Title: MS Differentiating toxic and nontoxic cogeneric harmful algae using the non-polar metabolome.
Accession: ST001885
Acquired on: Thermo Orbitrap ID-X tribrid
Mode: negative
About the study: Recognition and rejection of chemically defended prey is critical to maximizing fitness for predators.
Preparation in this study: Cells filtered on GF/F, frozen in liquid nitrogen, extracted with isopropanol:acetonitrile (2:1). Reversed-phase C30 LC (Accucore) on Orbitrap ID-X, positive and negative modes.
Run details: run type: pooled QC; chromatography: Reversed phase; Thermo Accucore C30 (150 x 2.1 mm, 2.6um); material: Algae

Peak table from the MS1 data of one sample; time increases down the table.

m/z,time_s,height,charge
689.511,268,3.0e5,1
677.547,268,2.7e5,1
1337.026,268,8.0e5,1
1213.985,268,4.7e5,1
688.425,268,3.4e5,-
706.436,268,2.5e5,-
689.547,268,1.9e5,1
1039.596,268,1.6e5,-
728.514,268,1.5e5,-
1576.095,268,1.4e5,-
841.521,269,7.9e5,1
837.529,269,5.6e5,1
1125.680,269,4.7e5,1
1007.612,269,3.2e5,1
170.833,269,2.4e5,-
731.522,269,2.1e5,-
793.514,269,1.7e5,-
630.487,269,1.7e5,-
172.830,269,1.7e5,-
909.509,269,1.7e5,1
864.548,269,1.6e5,-
1216.985,269,1.5e5,-
902.567,269,1.5e5,1
1018.654,269,1.4e5,-
1548.077,269,1.4e5,-
816.514,269,1.4e5,-
1550.082,269,1.2e5,-
439.252,269,7.5e5,-
485.274,269,3.5e5,1
1080.634,269,3.2e5,1
769.547,269,2.7e5,1
173.435,269,2.4e5,-
830.592,269,1.6e5,-
991.634,269,1.6e5,-
928.834,269,1.5e5,-
845.598,269,1.4e5,-
863.545,269,1.4e5,-
991.581,269,1.3e5,1
744.519,269,1.2e5,-
649.614,270,3.5e5,1
735.651,270,1.8e5,1
967.634,270,1.8e5,1
819.530,270,1.7e5,-
1103.729,270,1.3e5,-
917.618,270,1.3e5,-
966.622,270,1.2e5,-
963.586,270,8.2e5,1
703.563,270,7.2e5,1
771.451,270,3.8e5,1
529.427,270,3.6e5,-
621.428,270,2.1e5,-
997.627,270,2.0e5,1
523.360,270,1.7e5,-
993.596,270,1.5e5,-
903.636,270,1.5e5,-
841.577,270,1.4e5,-
751.646,270,1.3e5,-
1017.650,270,1.3e5,-
777.661,270,1.2e5,-
586.505,271,4.3e5,1
1155.987,271,3.8e5,1
691.563,271,3.5e5,1
678.612,271,3.0e5,-
505.351,271,2.6e5,-
679.433,271,1.9e5,-
719.620,271,1.7e5,-
719.656,271,1.5e5,-
765.483,271,1.4e5,-
731.558,271,1.3e5,-
706.534,271,1.2e5,-
739.516,271,7.1e5,1
563.504,271,1.4e5,-
733.635,271,1.2e5,-
704.547,272,5.8e5,1
293.176,272,5.3e5,1
940.613,272,5.1e5,1
1027.566,272,3.5e5,-
674.468,272,2.5e5,-
1485.102,272,2.4e5,1
717.579,272,2.2e5,1
1178.956,272,2.1e5,1
621.546,272,1.9e5,-
679.624,272,1.5e5,-
1243.934,272,1.4e5,1
841.656,272,1.3e5,-
551.506,272,1.3e5,-
763.682,272,1.3e5,1
737.498,272,1.3e5,-
631.458,272,5.1e5,1
1269.949,272,4.7e5,1
639.484,272,1.8e5,1
815.514,272,1.7e5,-
425.364,272,1.5e5,-
1385.071,273,2.0e5,1
862.597,273,1.5e5,1
971.554,274,5.0e5,1
840.582,274,4.0e5,1
1297.942,274,3.6e5,1
495.479,274,2.4e5,-
577.556,274,1.4e5,-
1271.927,274,1.3e5,-
713.532,274,4.0e5,1
555.441,274,3.2e5,1
953.652,274,2.8e5,1
789.548,274,1.5e5,-
1323.942,274,1.4e5,1
1123.731,275,1.2e5,-
681.542,275,3.8e5,1
493.463,275,1.8e5,-
1601.167,275,1.2e5,1
1501.136,275,1.2e5,1
800.590,276,8.0e5,1
788.545,276,2.5e5,-
790.532,276,1.6e5,1
879.528,276,1.4e5,-
818.556,276,1.4e5,-
965.492,276,1.4e5,1
925.534,276,1.2e5,-
647.500,276,3.1e5,1
690.493,276,3.1e5,1
576.499,276,2.9e5,1
774.573,276,2.4e5,1
1502.086,276,2.2e5,1
549.490,276,2.1e5,1
691.625,276,2.1e5,-
683.489,276,1.5e5,-
592.494,276,1.3e5,-
780.599,276,1.2e5,-
887.520,277,4.0e5,1
705.531,277,1.9e5,1
830.564,277,1.7e5,-
807.483,277,1.6e5,1
707.558,277,6.0e5,1
798.610,277,4.5e5,1
612.476,277,2.9e5,1
665.609,277,2.9e5,1
1132.626,277,2.7e5,1
742.563,277,2.7e5,1
736.483,277,2.6e5,1
769.468,277,2.1e5,-
909.517,277,2.0e5,1
783.521,277,1.8e5,1
158.975,278,8.1e5,-
879.579,278,1.4e5,1
967.508,278,1.3e5,1
727.496,279,4.7e5,1
844.571,279,3.3e5,1
842.556,279,2.4e5,1
749.492,279,1.6e5,1
703.496,279,3.4e5,1
702.508,279,2.5e5,1
873.498,279,2.1e5,1
726.500,279,1.3e5,-
803.528,280,6.9e5,1
644.493,280,4.2e5,1
759.521,280,2.8e5,1
802.531,280,1.7e5,-
969.524,280,1.2e5,-
780.509,280,1.7e5,1
1094.650,280,1.4e5,-
734.519,281,1.2e5,-
1029.596,281,1.5e5,1
748.446,281,1.3e5,-
751.693,282,2.4e5,-
1213.029,282,1.5e5,-
1214.026,282,5.9e5,1
743.532,282,5.3e5,1
760.504,282,3.7e5,1
1242.016,282,3.3e5,1
1074.621,282,3.2e5,1
784.496,282,2.1e5,1
1110.965,282,1.7e5,1
1338.100,282,1.6e5,-
677.515,282,1.6e5,-
689.584,282,1.5e5,1
1818.552,282,1.5e5,-
1656.163,282,1.5e5,1
1311.082,282,1.4e5,1
1095.654,282,1.3e5,1
674.517,283,8.0e5,1
692.547,283,4.5e5,1
566.479,283,2.7e5,-
703.527,283,2.6e5,1
673.521,283,2.3e5,-
798.511,283,1.8e5,-
656.506,283,1.6e5,1
788.495,283,1.5e5,-
754.563,283,1.3e5,-
704.547,283,1.3e5,-
780.521,283,1.3e5,-
1168.952,283,1.2e5,1
733.574,284,5.0e5,1
951.513,284,3.1e5,1
1365.057,284,2.1e5,-
1044.564,284,1.3e5,-
669.436,284,3.7e5,1
1097.879,284,3.3e5,1
668.440,284,1.2e5,-
646.472,285,1.9e5,-
937.611,285,1.4e5,-
